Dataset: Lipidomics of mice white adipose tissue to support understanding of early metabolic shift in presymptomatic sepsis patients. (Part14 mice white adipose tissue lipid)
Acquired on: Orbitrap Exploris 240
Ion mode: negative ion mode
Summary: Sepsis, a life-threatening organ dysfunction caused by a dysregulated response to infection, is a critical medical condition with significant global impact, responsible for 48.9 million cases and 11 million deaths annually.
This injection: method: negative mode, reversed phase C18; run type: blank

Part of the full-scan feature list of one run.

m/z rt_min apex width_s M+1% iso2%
670.028 6.81 2.5e4 13 - -
222.028 6.81 2.4e4 10 - -
241.883 6.81 2.3e4 28 - -
588.820 6.82 2.8e4 11 - -
248.849 6.82 2.6e4 7 - -
254.924 6.82 2.5e4 17 - -
238.874 6.82 2.3e4 7 - -
458.861 6.83 2.6e4 19 - -
399.927 6.85 2.4e4 7 - -
635.759 6.86 3.1e4 15 - -
619.223 6.86 2.8e4 19 - -
253.773 6.86 2.6e4 25 - -
511.962 6.87 2.3e4 39 - -
564.148 6.88 2.7e4 11 - -
696.794 6.88 2.6e4 7 - -
222.830 6.88 2.4e4 10 - -
686.774 6.89 3.0e4 22 - -
589.833 6.89 3.0e4 22 - -
222.028 6.90 2.6e4 9 - -
712.775 6.92 2.6e4 9 - -
508.815 6.93 2.8e4 5 - -
492.831 6.93 2.7e4 27 - -
450.844 6.93 2.5e4 8 - -
569.846 6.95 2.9e4 21 - -
504.804 6.95 2.6e4 34 - -
227.493 6.95 2.5e4 13 - -
980.582 6.96 3.3e4 9 - -
437.848 6.96 2.3e4 5 - -
521.990 6.97 3.8e4 10 - -
506.133 6.97 3.1e4 44 - -
437.814 6.97 3.0e4 32 - -
913.598 6.97 2.7e4 7 - -
262.857 6.97 2.5e4 9 - -
342.825 6.97 2.5e4 27 - -
462.879 6.97 2.4e4 28 - -
308.936 6.98 2.3e4 21 - -
204.957 6.99 2.8e4 88 - -
411.881 6.99 2.6e4 9 - -
577.085 6.99 2.4e4 26 - -
912.595 7.00 4.4e4 11 - -
278.828 7.00 3.2e4 35 - -
918.612 7.00 2.8e4 10 - -
441.892 7.00 2.8e4 14 - -
355.855 7.00 2.7e4 7 - -
565.281 7.00 2.5e4 13 - -
521.846 7.01 2.6e4 17 - -
299.919 7.01 2.4e4 15 - -
781.631 7.02 4.7e4 8 - -
361.889 7.02 2.6e4 7 - -
298.156 7.03 2.7e4 5 - -
608.330 7.03 2.6e4 8 - -
641.777 7.03 2.5e4 7 - -
563.833 7.03 2.5e4 18 - -
204.980 7.04 2.3e4 42 - -
952.235 7.05 3.3e4 38 - -
254.924 7.05 2.3e4 7 - -
479.800 7.07 2.9e4 11 - -
400.784 7.07 2.8e4 8 - -
225.025 7.07 2.8e4 11 - -
436.816 7.07 2.6e4 13 - -
696.793 7.07 2.4e4 18 - -
227.796 7.09 5.3e4 10 - -
305.900 7.09 3.2e4 18 - -
576.174 7.09 2.9e4 33 - -
295.043 7.10 3.5e4 21 - -
238.871 7.10 2.8e4 18 - -
233.930 7.10 2.7e4 40 - -
248.850 7.10 2.5e4 15 - -
450.844 7.11 2.6e4 30 - -
281.854 7.11 2.3e4 6 - -
221.850 7.12 2.7e4 41 - -
331.979 7.12 2.4e4 10 - -
635.760 7.13 3.1e4 11 - -
566.774 7.13 2.4e4 24 - -
573.789 7.14 3.2e4 27 - -
896.090 7.14 2.8e4 10 76 -
898.088 7.15 4.1e4 6 - -
219.838 7.15 2.3e4 9 - -
603.809 7.17 3.8e4 67 - -
706.758 7.17 3.2e4 15 - -
857.148 7.17 2.9e4 4 - -
612.769 7.17 2.6e4 10 - -
868.041 7.18 4.9e4 7 - -
866.043 7.18 3.8e4 8 81 -
457.879 7.18 3.1e4 48 - -
671.797 7.18 2.7e4 5 - -
343.894 7.18 2.5e4 6 - -
462.117 7.19 3.0e4 46 - -
899.088 7.19 2.8e4 5 83 -
241.758 7.20 2.3e4 10 - -
869.041 7.21 3.0e4 5 - -
253.773 7.22 2.9e4 16 - -
644.788 7.22 2.9e4 18 - -
257.768 7.22 2.8e4 30 - -
569.846 7.22 2.7e4 22 - -
393.171 7.22 2.4e4 12 - -
326.904 7.23 3.7e4 11 - -
280.905 7.23 2.5e4 6 - -
953.233 7.24 3.4e4 10 - -
251.787 7.24 3.0e4 8 - -
755.760 7.24 3.0e4 18 - -
492.831 7.24 2.8e4 22 - -
619.223 7.25 2.3e4 9 - -
504.803 7.26 2.3e4 7 - -
576.802 7.27 3.5e4 50 - -
634.822 7.27 3.0e4 8 - -
259.897 7.27 2.9e4 11 - -
525.866 7.27 2.8e4 7 - -
367.907 7.29 2.3e4 16 - -
660.825 7.30 2.6e4 14 - -
500.140 7.30 2.4e4 12 - -
222.811 7.31 3.8e4 27 - -
577.085 7.31 2.8e4 5 - -
227.492 7.32 2.8e4 11 - -
436.877 7.32 2.4e4 11 - -
206.840 7.33 2.6e4 10 - -
460.875 7.33 2.6e4 26 - -
503.066 7.33 2.4e4 5 - -
661.997 7.34 2.4e4 8 - -
452.845 7.34 2.3e4 3 - -
247.840 7.35 3.2e4 63 - -
441.892 7.35 2.8e4 11 - -
280.825 7.35 2.6e4 11 - -
447.972 7.35 2.5e4 21 - -
251.787 7.35 2.4e4 13 - -
436.816 7.35 2.4e4 5 - -
660.000 7.36 3.0e4 15 - -
309.174 7.36 3.0e4 19 - -
326.946 7.36 2.5e4 5 - -
301.944 7.36 2.3e4 11 - -
609.758 7.37 2.5e4 4 - -
745.138 7.38 3.0e4 31 - -
437.814 7.38 2.6e4 11 - -
644.788 7.40 3.4e4 7 - -
564.828 7.40 2.6e4 7 - -
790.782 7.40 2.4e4 8 - -
818.067 7.42 2.8e4 11 - -
227.493 7.42 2.7e4 15 - -
320.875 7.42 2.3e4 7 - -
588.820 7.43 2.7e4 10 - -
755.761 7.44 2.7e4 4 - -
272.959 7.44 2.5e4 13 - -
223.848 7.45 2.7e4 16 - -
281.854 7.45 2.5e4 15 - -
309.895 7.45 2.5e4 20 - -
621.789 7.46 2.5e4 4 - -
308.936 7.47 2.4e4 29 - -
213.870 7.48 3.2e4 17 - -
641.776 7.48 3.0e4 13 - -
722.795 7.48 2.3e4 5 - -
342.825 7.51 3.3e4 56 - -
233.931 7.51 2.4e4 12 - -
619.223 7.51 2.4e4 9 - -
263.772 7.51 2.4e4 9 - -
420.069 7.52 3.5e4 10 - -
686.773 7.53 3.1e4 24 - -
563.833 7.53 2.8e4 15 - -
904.136 7.53 2.3e4 5 - -
635.759 7.54 3.1e4 7 - -
491.830 7.54 2.6e4 41 - -
262.857 7.54 2.5e4 60 - -
703.748 7.55 2.6e4 16 - -
912.031 7.56 5.2e4 8 92 -
573.789 7.56 3.5e4 34 - -
628.806 7.56 3.4e4 24 - -
381.859 7.56 2.8e4 45 - -
212.929 7.56 2.4e4 20 - -
612.770 7.56 2.3e4 5 - -
273.881 7.56 2.3e4 20 - -
923.060 7.57 2.5e4 3 - -
236.759 7.58 2.7e4 23 - -
361.889 7.62 2.3e4 19 - -
208.936 7.63 2.8e4 45 - -
281.854 7.63 2.5e4 16 - -
915.029 7.64 4.1e4 15 86 -
774.808 7.64 3.6e4 19 - -
622.857 7.64 3.2e4 56 - -
680.757 7.64 3.0e4 15 - -
904.000 7.64 3.0e4 11 - -
411.881 7.64 2.3e4 5 - -
275.879 7.65 2.3e4 5 - -
661.997 7.66 3.0e4 10 - -
905.997 7.66 2.4e4 4 - -
576.802 7.67 4.0e4 31 - -
631.818 7.67 3.3e4 65 - -
922.061 7.67 2.5e4 7 - -
671.796 7.68 2.6e4 16 - -
367.906 7.69 2.6e4 12 - -
405.863 7.69 2.6e4 17 - -
400.783 7.69 2.4e4 10 - -
328.881 7.69 2.4e4 21 - -
755.761 7.71 2.9e4 15 - -
381.859 7.71 2.9e4 26 - -
525.866 7.71 2.6e4 27 - -
504.804 7.71 2.5e4 10 - -
693.791 7.71 2.3e4 10 - -
447.972 7.71 2.3e4 5 - -
952.235 7.72 3.6e4 7 - -
436.877 7.73 2.4e4 22 - -
206.979 7.73 2.4e4 14 - -
299.905 7.74 5.0e4 23 - -
389.891 7.74 3.1e4 89 - -
628.806 7.75 2.6e4 15 - -
234.912 7.76 2.5e4 10 - -
329.085 7.76 2.4e4 7 - -
460.876 7.77 2.9e4 11 - -
314.735 7.77 2.6e4 25 - -
417.078 7.77 2.3e4 17 - -
660.000 7.78 2.5e4 15 - -
238.858 7.78 2.3e4 15 - -
420.068 7.79 2.6e4 19 - -
419.075 7.79 2.3e4 9 - -
551.800 7.83 4.0e4 86 - -
309.174 7.86 2.9e4 4 - -
660.825 7.86 2.6e4 40 - -
619.223 7.86 2.4e4 10 - -
299.919 7.86 2.3e4 16 - -
371.840 7.86 2.3e4 12 - -
488.828 7.87 4.7e4 18 - -
242.852 7.87 4.4e4 5 - -
556.816 7.87 2.7e4 9 - -
530.867 7.87 2.5e4 11 - -
219.838 7.87 2.5e4 17 - -
755.761 7.88 3.2e4 9 - -
560.819 7.89 4.3e4 18 - -
656.159 7.89 2.5e4 17 - -
492.831 7.89 2.4e4 34 - -
816.729 7.89 2.4e4 11 - -
582.819 7.91 2.5e4 4 - -
479.801 7.91 2.5e4 13 - -
411.881 7.91 2.4e4 14 - -
666.060 7.91 2.4e4 8 - -
309.870 7.91 2.3e4 6 - -
625.803 7.93 3.5e4 36 - -
566.835 7.95 3.2e4 57 - -
693.790 7.95 2.4e4 3 - -
255.233 7.96 2.5e4 10 - -
436.816 7.96 2.4e4 10 - -
635.759 7.97 3.8e4 13 - -
272.959 7.97 2.9e4 12 - -
454.134 7.97 2.5e4 9 - -
236.759 7.97 2.4e4 17 - -
566.774 7.98 3.2e4 31 - -
1069.068 7.99 3.9e4 5 - -
644.787 7.99 3.7e4 20 - -
316.948 7.99 3.1e4 89 - -
588.821 8.00 2.6e4 5 - -
836.778 8.00 2.5e4 6 - -
328.881 8.00 2.3e4 13 - -
492.898 8.01 3.7e4 62 - -
443.831 8.01 3.0e4 27 - -
309.174 8.01 2.5e4 10 - -
748.743 8.01 2.3e4 8 - -
1068.067 8.03 5.5e4 7 - -
954.234 8.03 4.2e4 15 62 -
1070.069 8.03 3.7e4 7 - -
460.876 8.03 2.7e4 5 - -
462.116 8.03 2.6e4 24 - -
563.832 8.03 2.5e4 20 - -
768.791 8.04 4.6e4 61 - -
457.879 8.04 3.3e4 14 - -
306.919 8.04 3.1e4 66 - -
1066.068 8.04 2.9e4 5 - -
684.826 8.04 2.8e4 6 - -
233.931 8.04 2.7e4 9 - -
458.861 8.04 2.6e4 33 - -
569.846 8.05 2.4e4 10 - -
521.991 8.06 4.0e4 22 - -
387.097 8.06 3.2e4 20 - -
304.940 8.06 2.6e4 68 - -
1050.152 8.07 4.2e4 9 - -
606.195 8.08 4.7e4 28 - -
259.897 8.08 2.7e4 9 - -
597.010 8.08 2.5e4 6 - -
1051.152 8.09 4.7e4 5 - -
354.913 8.09 3.6e4 7 - -
227.492 8.09 3.2e4 39 - -
281.854 8.09 3.2e4 9 - -
577.085 8.09 3.1e4 20 - -
565.281 8.09 2.3e4 4 - -
1052.151 8.10 5.4e4 7 - -
617.226 8.10 3.8e4 22 - -
506.132 8.10 3.5e4 26 - -
229.881 8.10 2.8e4 7 - -
576.802 8.10 2.4e4 10 - -
466.161 8.10 2.3e4 13 - -
223.899 8.11 4.8e4 14 - -
923.550 8.11 3.8e4 8 - -
573.789 8.11 3.6e4 7 - -
458.128 8.11 3.5e4 10 - -
856.565 8.11 3.1e4 7 - -
598.007 8.11 2.6e4 18 - -
227.931 8.11 2.6e4 8 - -
222.028 8.11 2.4e4 15 - -
670.028 8.11 2.3e4 7 - -
881.565 8.12 4.7e4 8 - -
1056.519 8.12 4.2e4 12 - -
213.870 8.12 4.1e4 21 - -
342.825 8.12 3.0e4 18 - -
656.159 8.12 3.0e4 6 - -
500.141 8.12 2.9e4 22 - -
355.855 8.12 2.6e4 3 - -
296.882 8.13 5.6e4 5 - -
456.132 8.13 5.1e4 17 - -
917.538 8.13 4.4e4 6 - -
513.169 8.13 4.0e4 14 - -
985.521 8.13 3.4e4 10 - -
246.965 8.13 3.2e4 14 - -
628.250 8.13 3.1e4 23 - -
275.879 8.13 2.9e4 12 - -
298.156 8.13 2.6e4 3 - -
855.562 8.15 5.7e4 11 - -
1125.508 8.15 5.4e4 6 - -
1057.520 8.15 5.0e4 12 - -
225.025 8.15 3.7e4 11 - -
331.979 8.15 3.4e4 64 - -
210.884 8.15 2.4e4 20 - -
273.918 8.16 4.6e4 12 - -
274.960 8.16 4.5e4 8 - -
279.857 8.16 4.1e4 21 - -
911.583 8.16 3.9e4 7 - -
309.895 8.16 3.8e4 38 - -
882.575 8.16 3.6e4 9 - -
857.560 8.16 2.9e4 5 - -
314.736 8.16 2.9e4 37 - -
254.924 8.16 2.6e4 3 - -
299.919 8.16 2.6e4 9 - -
798.557 8.16 2.4e4 8 - -
585.981 8.17 5.1e4 10 - -
814.594 8.17 4.9e4 12 52 -
1002.579 8.17 4.6e4 9 57 -
208.977 8.17 4.2e4 15 - -
804.197 8.17 3.8e4 41 - -
454.134 8.17 3.7e4 14 - -
1193.497 8.17 3.5e4 6 - -
293.884 8.17 3.2e4 14 - -
576.174 8.17 3.1e4 4 - -
1001.567 8.17 3.1e4 13 - -
206.979 8.17 2.9e4 6 - -
949.552 8.17 2.8e4 6 - -
266.968 8.17 2.5e4 5 - -
606.038 8.17 2.5e4 7 - -
943.533 8.17 2.5e4 4 - -
517.833 8.17 2.4e4 5 - -
289.886 8.17 2.4e4 6 - -
323.900 8.18 3.6e4 44 - -
241.883 8.18 3.6e4 28 - -
267.848 8.18 3.4e4 36 - -
354.913 8.18 2.9e4 19 - -
880.213 8.18 2.5e4 6 - -
342.051 8.19 4.6e4 9 - -
587.978 8.19 3.5e4 52 - -
745.138 8.20 3.3e4 46 - -
544.184 8.20 3.1e4 7 - -
608.331 8.20 3.0e4 7 - -
381.858 8.20 2.7e4 5 - -
879.213 8.21 4.1e4 6 - -
277.821 8.21 3.2e4 22 - -
258.916 8.21 3.0e4 5 - -
233.930 8.21 2.4e4 5 - -
495.108 8.22 3.9e4 52 - -
223.848 8.22 3.5e4 26 - -
706.759 8.22 2.4e4 7 - -
569.845 8.23 3.0e4 14 - -
248.849 8.23 2.3e4 24 - -
748.743 8.24 3.3e4 15 - -
400.783 8.24 2.9e4 18 - -
265.887 8.25 4.1e4 21 - -
660.000 8.25 2.4e4 20 - -
716.777 8.28 2.7e4 7 - -
379.156 8.28 2.5e4 15 - -
443.831 8.28 2.3e4 12 - -
573.790 8.28 2.3e4 3 - -
447.923 8.29 2.4e4 13 - -
636.280 8.31 3.0e4 7 - -
450.844 8.32 2.7e4 7 - -
503.066 8.33 3.3e4 11 - -
635.759 8.33 3.0e4 13 - -
206.979 8.33 2.6e4 7 - -
307.856 8.34 4.2e4 29 - -
384.875 8.34 2.8e4 20 - -
520.832 8.34 2.5e4 5 - -
603.809 8.35 3.0e4 20 - -
272.959 8.35 2.7e4 14 - -
680.756 8.38 3.0e4 27 - -
706.757 8.38 2.9e4 7 - -
306.919 8.38 2.6e4 27 - -
238.873 8.38 2.5e4 18 - -
395.908 8.39 2.7e4 10 - -
576.174 8.39 2.4e4 17 - -
628.805 8.41 2.8e4 17 - -
291.884 8.42 3.6e4 23 - -
686.773 8.44 3.4e4 82 - -
206.979 8.44 2.5e4 9 - -
343.910 8.47 4.2e4 10 - -
219.838 8.47 2.5e4 7 - -
280.825 8.47 2.4e4 17 - -
225.025 8.48 3.2e4 21 - -
755.760 8.48 2.6e4 17 - -
953.233 8.48 2.6e4 9 - -
